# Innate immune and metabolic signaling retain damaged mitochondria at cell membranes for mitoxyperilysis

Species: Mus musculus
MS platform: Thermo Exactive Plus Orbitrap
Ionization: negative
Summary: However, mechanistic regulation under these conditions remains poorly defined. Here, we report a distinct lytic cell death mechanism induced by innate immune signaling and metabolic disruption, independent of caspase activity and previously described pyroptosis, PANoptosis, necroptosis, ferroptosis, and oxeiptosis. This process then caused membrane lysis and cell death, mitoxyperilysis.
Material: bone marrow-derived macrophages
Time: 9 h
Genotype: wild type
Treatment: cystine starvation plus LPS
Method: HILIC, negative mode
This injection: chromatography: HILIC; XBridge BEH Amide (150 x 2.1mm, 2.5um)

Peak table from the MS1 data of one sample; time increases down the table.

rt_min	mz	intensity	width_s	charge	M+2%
5.72	213.997	2.3e5	20	-	-
5.72	119.947	1.8e5	15	-	-
5.72	125.929	1.6e5	190	-	-
5.72	188.986	9.6e4	39	-	-
5.72	112.986	6.8e4	171	-	-
5.72	172.999	6.6e4	15	-	-
5.72	97.029	5.0e4	20	-	-
5.72	253.069	3.8e4	20	-	-
5.72	61.993	3.6e4	22	-	-
5.72	121.944	3.2e4	27	-	-
5.76	200.017	1.1e5	22	1	-
5.76	71.050	1.0e5	17	-	-
5.76	112.988	7.6e4	72	-	-
5.76	178.815	4.4e4	30	-	-
5.76	176.817	3.5e4	20	-	-
5.89	160.843	4.3e5	10	-	-
5.89	165.894	4.1e5	15	-	-
5.89	163.896	4.0e5	15	-	-
5.89	315.974	3.3e5	12	1	39
5.89	169.850	2.9e5	15	-	-
5.89	167.851	1.9e5	17	-	-
5.89	162.841	1.7e5	12	-	-
5.89	158.845	1.6e5	12	-	-
5.89	313.976	1.4e5	15	1	-
5.89	182.825	1.1e5	12	-	-
5.89	171.848	7.7e4	17	-	-
5.89	180.827	6.1e4	12	-	-
5.89	184.823	4.6e4	12	-	-
5.89	222.765	3.9e4	15	-	-
5.89	180.842	3.6e4	15	-	-
5.89	143.912	3.0e4	12	-	-
5.93	61.983	3.5e4	15	-	-
6.09	167.038	8.2e4	57	-	-
6.22	193.090	3.1e4	15	-	-
6.26	307.097	3.8e4	50	-	-
6.30	239.015	4.5e4	30	-	-
6.30	61.975	3.1e4	15	-	-
6.38	63.992	4.5e5	65	-	-
6.38	135.945	1.2e5	55	1	-
6.38	61.983	4.5e4	35	-	-
6.38	61.993	4.3e4	20	-	-
6.38	132.868	3.8e4	55	-	-
6.38	62.001	3.6e4	27	-	-
6.38	277.144	3.3e4	10	-	-
6.38	169.087	3.1e4	20	-	-
6.43	152.986	2.1e5	47	1	-
6.43	161.913	4.7e4	62	-	-
6.43	166.014	3.3e4	25	-	-
6.43	61.975	3.3e4	12	-	-
6.47	231.943	6.4e4	45	-	-
6.47	61.982	3.2e4	20	-	-
6.47	61.992	3.1e4	15	-	-
6.51	62.985	1.5e5	55	-	-
6.51	119.976	1.2e5	32	-	-
6.51	180.033	6.5e4	17	-	-
6.51	137.940	4.0e4	67	-	-
6.55	61.975	3.0e4	27	-	-
6.67	141.924	1.2e5	185	-	-
6.67	61.993	6.0e4	17	-	-
6.72	119.976	1.4e5	99	-	-
6.76	166.014	3.7e4	20	-	-
6.76	227.201	3.2e4	52	-	-
6.80	156.996	4.2e4	35	-	-
6.84	141.017	1.4e5	57	-	-
6.84	207.953	4.1e4	52	-	-
6.84	144.992	3.9e4	17	-	-
6.88	192.989	4.3e4	20	-	-
6.92	121.029	2.2e5	40	-	-
6.92	140.986	1.9e5	69	-	-
6.92	171.139	9.9e4	35	-	-
6.92	199.170	3.0e4	45	-	-
6.96	143.108	4.8e4	37	-	-
6.96	185.154	3.6e4	35	-	-
6.96	166.014	3.2e4	12	-	-
7.01	157.123	1.5e5	30	1	-
7.01	189.018	9.0e4	20	-	-
7.05	144.045	7.9e4	37	-	-
7.05	79.957	6.2e4	35	-	-
7.05	185.118	3.9e4	15	-	-
7.09	158.061	3.9e4	37	-	-
7.17	277.017	3.2e4	15	-	-
7.17	160.922	2.9e4	29	-	-
7.21	165.894	3.4e5	32	-	-
7.21	229.038	1.5e5	29	-	-
7.21	197.049	1.4e5	27	-	-
7.21	288.991	1.3e5	19	-	-
7.21	224.762	7.8e4	22	-	-
7.21	80.935	7.2e4	10	-	-
7.21	301.683	3.4e4	14	-	-
7.21	100.961	3.1e4	173	-	-
7.25	78.900	7.5e4	7	-	-
7.25	80.897	7.3e4	19	-	-
7.25	248.767	7.2e4	17	-	-
7.25	286.731	6.7e4	17	-	-
7.25	78.937	5.7e4	10	-	-
7.25	220.766	5.4e4	17	-	-
7.25	276.820	3.9e4	7	-	-
7.25	78.898	3.1e4	12	-	-
7.25	226.761	3.1e4	12	-	-
7.25	78.903	3.1e4	10	-	-
7.29	160.843	8.8e5	12	-	-
7.29	180.827	8.7e5	14	-	-
7.29	184.823	8.0e5	14	-	-
7.29	169.849	5.1e5	24	-	-
7.29	162.841	4.3e5	12	-	-
7.29	158.845	4.2e5	12	-	-
7.29	167.851	3.5e5	24	-	-
7.29	177.869	2.6e5	12	-	-
7.29	180.842	1.9e5	17	-	-
7.29	178.844	1.9e5	17	-	-
7.29	179.867	1.5e5	10	-	-
7.29	175.871	1.4e5	12	-	-
7.29	315.974	1.1e5	17	-	-
7.29	281.059	9.6e4	22	-	-
7.29	284.733	8.9e4	12	-	-
7.29	200.986	7.6e4	148	-	-
7.29	250.765	6.4e4	17	-	-
7.29	313.976	5.5e4	17	-	-
7.29	198.799	5.4e4	14	-	-
7.29	317.972	4.5e4	17	-	-
7.29	82.991	4.3e4	14	-	-
7.29	76.994	3.6e4	14	-	-
7.29	282.735	3.1e4	14	-	-
7.29	61.982	3.0e4	14	-	-
7.33	126.936	1.6e5	19	-	-
7.33	171.848	1.6e5	22	-	-
7.33	82.946	1.5e5	17	-	-
7.33	128.933	1.4e5	17	-	-
7.33	222.764	1.2e5	22	-	-
7.33	84.943	1.2e5	17	-	-
7.33	197.049	9.6e4	10	-	-
7.33	80.908	9.3e4	15	-	-
7.33	185.012	9.1e4	29	-	-
7.33	170.997	8.7e4	79	-	-
7.33	78.937	7.9e4	17	-	-
7.33	226.881	7.5e4	19	-	-
7.33	79.957	7.4e4	14	-	-
7.33	224.883	6.5e4	19	-	-
7.33	80.898	5.6e4	15	-	-
7.33	80.925	3.9e4	19	-	-
7.33	303.681	3.9e4	19	-	-
7.33	78.929	3.8e4	14	-	-
7.33	80.896	3.6e4	17	-	-
7.33	91.633	3.4e4	17	-	-
7.33	288.729	3.4e4	14	-	-
7.33	167.021	3.2e4	15	-	-
7.33	346.980	3.0e4	12	-	-
7.37	163.896	3.3e5	37	-	-
7.37	136.877	4.9e4	19	-	-
7.37	124.988	4.5e4	64	-	-
7.37	218.896	3.7e4	19	-	-
7.41	165.023	1.5e5	22	-	-
7.41	314.025	7.6e4	15	2	-
7.41	138.875	4.7e4	15	-	-
7.49	185.155	4.7e4	22	-	-
7.49	819.521	4.1e4	12	1	-
7.49	241.217	3.7e4	22	1	-
7.49	178.815	3.4e4	20	-	-
7.49	61.993	3.3e4	20	-	-
7.49	213.186	3.3e4	25	-	-
7.49	182.989	3.2e4	32	-	-
7.53	255.233	7.5e5	27	1	-
7.53	283.264	5.1e5	30	1	-
7.53	157.123	3.9e5	22	1	-
7.53	116.934	2.1e5	159	-	-
7.53	171.139	1.6e5	25	-	-
7.53	242.497	1.0e5	12	-	-
7.53	115.076	7.9e4	40	-	-
7.53	199.170	4.9e4	25	-	-
7.53	124.980	4.6e4	110	-	-
7.53	149.061	4.6e4	25	-	-
7.53	61.993	3.4e4	12	-	-
7.53	137.967	3.0e4	60	-	-
7.57	281.248	6.7e4	37	1	-
7.57	303.233	4.9e4	32	1	-
7.57	227.201	4.4e4	27	-	-
7.57	126.905	4.0e4	32	-	-
7.57	96.960	3.8e4	42	-	-
7.62	241.996	9.2e5	17	-	-
7.62	242.994	2.7e5	17	2	-
7.62	159.066	2.0e5	20	1	-
7.62	194.013	1.6e5	35	1	-
7.62	143.108	1.3e5	30	-	-
7.62	79.957	8.9e4	37	-	-
7.62	213.997	5.2e4	42	-	-
7.62	60.017	3.2e4	30	-	-
7.62	180.033	3.1e4	54	-	-
7.62	248.973	2.9e4	98	-	-
7.66	153.982	4.5e5	72	-	-
7.66	114.936	4.1e5	159	-	-
7.66	169.087	4.0e5	20	1	-
7.66	141.017	1.9e5	25	1	-
7.66	167.002	1.8e5	15	-	-
7.66	773.538	1.5e5	15	1	12
7.66	196.028	1.2e5	27	1	-
7.66	129.092	1.1e5	35	-	-
7.66	80.965	8.8e4	32	-	-
7.66	158.061	8.3e4	35	-	-
7.66	143.991	3.6e4	32	-	-
7.66	123.975	3.4e4	162	-	-
7.66	265.075	3.2e4	37	-	-
7.66	178.018	3.1e4	47	-	-
7.70	62.985	6.3e4	64	-	-
7.70	151.043	4.7e4	20	-	-
7.70	745.505	3.4e4	18	1	-
7.87	116.972	5.3e4	42	-	-
7.95	143.071	1.1e5	12	-	-
8.03	269.131	7.6e5	7	1	-
8.03	143.035	8.5e4	12	-	-
8.03	277.144	3.1e4	12	-	-
8.07	146.966	6.8e5	52	-	-
8.07	215.051	4.4e5	57	1	-
8.07	125.900	2.5e5	64	1	-
8.07	233.028	1.6e5	76	-	-
8.07	94.995	1.6e5	15	-	-
8.07	158.871	6.8e4	42	-	-
8.07	109.011	3.3e4	15	-	-
8.12	125.899	1.4e5	217	-	-
8.12	353.049	1.1e5	12	1	-
8.12	187.014	7.4e4	12	-	-
8.12	207.953	5.7e4	57	-	-
8.12	194.013	4.2e4	17	-	-
8.12	191.108	3.1e4	57	-	-
8.16	293.176	5.0e5	17	1	-
8.16	144.045	3.6e5	59	-	-
8.16	137.028	2.4e5	12	-	-
8.16	213.056	1.5e5	27	1	-
8.16	145.051	1.2e5	12	-	-
8.16	329.152	1.2e5	20	1	29
8.16	101.061	1.2e5	17	-	-
8.16	163.043	4.2e4	10	-	-
8.16	139.007	3.4e4	25	-	-
8.16	236.105	3.3e4	17	-	-
8.16	155.035	3.2e4	20	-	-
8.16	197.061	3.1e4	64	-	-
8.20	151.017	5.3e5	10	-	-
8.20	153.014	1.3e5	12	-	-
8.20	118.990	8.4e4	17	-	-
8.24	184.000	3.4e5	12	1	-
8.24	140.010	1.1e5	12	-	-
8.24	183.033	8.2e4	25	-	-
8.28	164.035	1.1e5	17	-	-
8.28	482.294	9.7e4	7	-	-
8.28	172.999	5.2e4	25	-	-
8.32	123.902	4.5e5	93	-	-
8.32	123.012	2.9e5	15	-	-
8.32	747.520	2.0e5	15	1	-
8.32	87.045	2.0e5	10	-	-
8.32	173.045	1.8e5	10	-	-
8.32	773.538	7.1e4	36	-	-
8.32	127.002	5.6e4	7	-	-
8.32	183.066	5.0e4	22	-	-
8.32	139.076	3.6e4	20	-	-
8.32	775.554	3.3e4	24	-	-
8.32	745.505	3.0e4	10	-	-
8.36	172.991	8.0e5	10	-	-
8.36	261.022	2.8e5	7	-	-
8.36	171.103	1.8e5	15	-	-
8.36	99.009	8.2e4	24	-	-
8.36	278.116	7.9e4	17	-	-
8.36	155.021	4.6e4	10	-	-
8.36	194.049	3.0e4	7	-	-
8.40	217.108	3.7e5	10	-	-
8.40	112.999	1.7e5	10	-	-
8.40	211.097	9.4e4	12	-	-
8.40	141.056	9.2e4	10	-	-
8.40	234.077	8.6e4	7	-	-
8.40	200.093	6.0e4	15	-	-
8.40	248.997	5.0e4	12	-	-
8.40	206.049	4.6e4	20	-	-
8.40	172.040	4.5e4	15	-	-
8.40	183.102	4.0e4	15	-	-
8.44	317.060	6.8e5	7	-	-
8.44	286.184	3.3e5	10	-	-
8.44	370.278	3.0e5	12	1	-
8.44	231.124	2.1e5	10	-	-
8.44	149.024	2.1e5	10	-	-
8.44	127.040	2.1e5	7	-	-
8.44	71.013	1.8e5	22	-	-
8.44	71.050	1.7e5	17	-	-
8.44	406.255	1.6e5	17	1	40
8.44	426.341	1.4e5	17	1	-
8.44	300.200	1.4e5	10	-	-
8.44	157.087	1.3e5	10	-	-
8.44	462.318	1.2e5	17	1	33
8.44	315.181	1.0e5	7	-	-
8.44	149.061	1.0e5	19	-	-
8.44	243.046	1.0e5	15	-	-
8.44	314.216	9.8e4	10	-	-
8.44	165.019	7.9e4	86	-	-
8.44	356.263	7.9e4	12	-	-
8.44	342.247	6.9e4	15	-	-
8.44	227.092	6.4e4	27	-	-
8.44	162.020	5.9e4	32	-	-
8.44	398.310	5.3e4	12	-	-
8.44	199.097	5.2e4	19	-	-
8.44	392.240	4.4e4	10	-	-
8.44	259.118	4.3e4	17	-	-
8.44	167.035	4.0e4	7	-	-
8.44	336.177	3.8e4	12	-	-
8.44	412.325	3.7e4	12	-	-
8.49	258.153	9.2e5	10	1	-
8.49	244.137	6.0e5	10	1	-
8.49	242.176	3.5e5	7	-	-
8.49	272.169	3.0e5	10	-	-
8.49	173.118	2.8e5	10	-	-
8.49	237.091	1.6e5	39	-	-
8.49	153.032	1.5e5	10	-	-
8.49	277.007	1.4e5	17	-	-
8.49	279.004	1.1e5	17	-	-
8.49	163.040	1.1e5	12	-	-
8.49	159.103	1.0e5	15	-	-
8.49	322.161	8.9e4	10	-	-
8.49	280.114	8.7e4	12	-	-
8.49	215.092	8.7e4	27	-	-
8.49	239.059	8.2e4	22	-	-
8.49	136.863	7.7e4	20	-	-
8.49	113.024	7.4e4	24	-	-
8.49	182.046	7.3e4	22	-	-
8.49	185.045	7.1e4	12	-	-
8.49	229.108	6.1e4	14	-	-
8.49	243.123	5.5e4	22	-	-
8.49	186.077	4.8e4	19	-	-
8.49	271.228	4.6e4	27	-	-
8.49	170.082	4.5e4	17	-	-
8.49	203.092	4.0e4	14	-	-
8.49	155.071	4.0e4	31	-	-
8.49	129.994	4.0e4	24	-	-
8.49	204.033	4.0e4	34	-	-
8.49	434.286	3.9e4	10	-	-
8.49	69.034	3.8e4	15	-	-
8.49	230.997	3.7e4	12	-	-
8.49	229.144	3.5e4	27	-	-
8.49	299.259	3.3e4	17	-	-
8.49	203.129	3.3e4	12	-	-
8.49	297.147	3.2e4	12	-	-
8.52	145.087	4.3e5	10	-	-
8.52	883.538	2.2e5	36	1	-
8.52	241.030	2.2e5	19	-	-
8.52	187.098	2.1e5	17	-	-
8.52	216.981	2.0e5	19	-	-
8.52	180.034	1.8e5	10	-	-
8.52	288.072	1.1e5	19	-	-
8.52	261.007	9.4e4	14	-	-
8.52	79.957	8.6e4	128	-	-
8.52	243.027	8.1e4	17	-	-
8.52	150.042	7.0e4	31	-	-
8.52	215.033	6.9e4	39	-	-
8.52	716.526	5.5e4	36	-	-
8.52	215.067	4.9e4	104	-	-
8.52	155.029	4.6e4	17	-	-
8.52	201.088	4.5e4	22	-	-
8.52	285.207	4.1e4	43	-	-
8.52	95.025	3.7e4	10	-	-
8.52	189.077	3.3e4	22	-	-
8.56	885.554	7.6e5	36	1	-
8.56	121.944	1.9e5	128	-	-
8.56	857.523	1.6e5	34	1	-
8.56	888.574	1.0e5	39	-	-
8.56	251.092	9.3e4	17	-	-
8.56	152.002	9.0e4	29	-	-
8.56	185.082	8.4e4	22	-	-
8.56	96.977	8.1e4	10	-	-
8.56	137.987	7.0e4	68	-	-
8.56	128.035	6.8e4	43	-	-
8.56	248.034	6.5e4	17	-	-
8.56	256.059	4.6e4	36	-	-
8.56	347.090	4.1e4	26	-	-
8.56	688.495	4.0e4	26	-	-
8.56	265.108	4.0e4	22	-	-
8.56	201.052	3.9e4	65	-	-
8.56	274.112	3.1e4	26	-	-
8.61	165.056	2.8e5	34	-	-
8.61	272.795	1.9e5	26	-	-
8.61	328.757	1.6e5	24	-	-
8.61	152.939	1.3e5	12	-	-
8.61	844.649	1.2e5	7	-	-
8.61	327.067	8.6e4	22	-	-
8.61	740.503	8.5e4	24	1	32
8.61	860.542	7.0e4	43	-	-
8.61	284.775	6.1e4	26	-	-
8.61	400.101	5.0e4	123	-	-
8.61	766.520	4.6e4	24	1	-
8.61	313.238	4.2e4	43	-	-
8.61	175.061	4.2e4	41	-	-
8.61	295.051	3.8e4	77	-	-
8.61	185.057	3.4e4	46	-	-
8.61	199.072	3.3e4	22	-	-
8.61	271.119	3.3e4	34	-	-
8.61	287.071	3.1e4	85	-	-
8.61	171.041	3.0e4	53	-	-
8.64	270.798	5.7e5	26	-	-
8.64	266.804	5.5e5	24	-	-
8.64	349.106	3.8e5	19	1	30
8.64	134.047	3.8e5	22	-	-
8.64	333.057	3.1e5	14	-	-
8.64	336.052	2.6e5	14	1	-
8.64	818.631	1.6e5	10	1	-
8.64	359.078	1.1e5	14	-	-
8.64	82.954	9.9e4	94	-	-
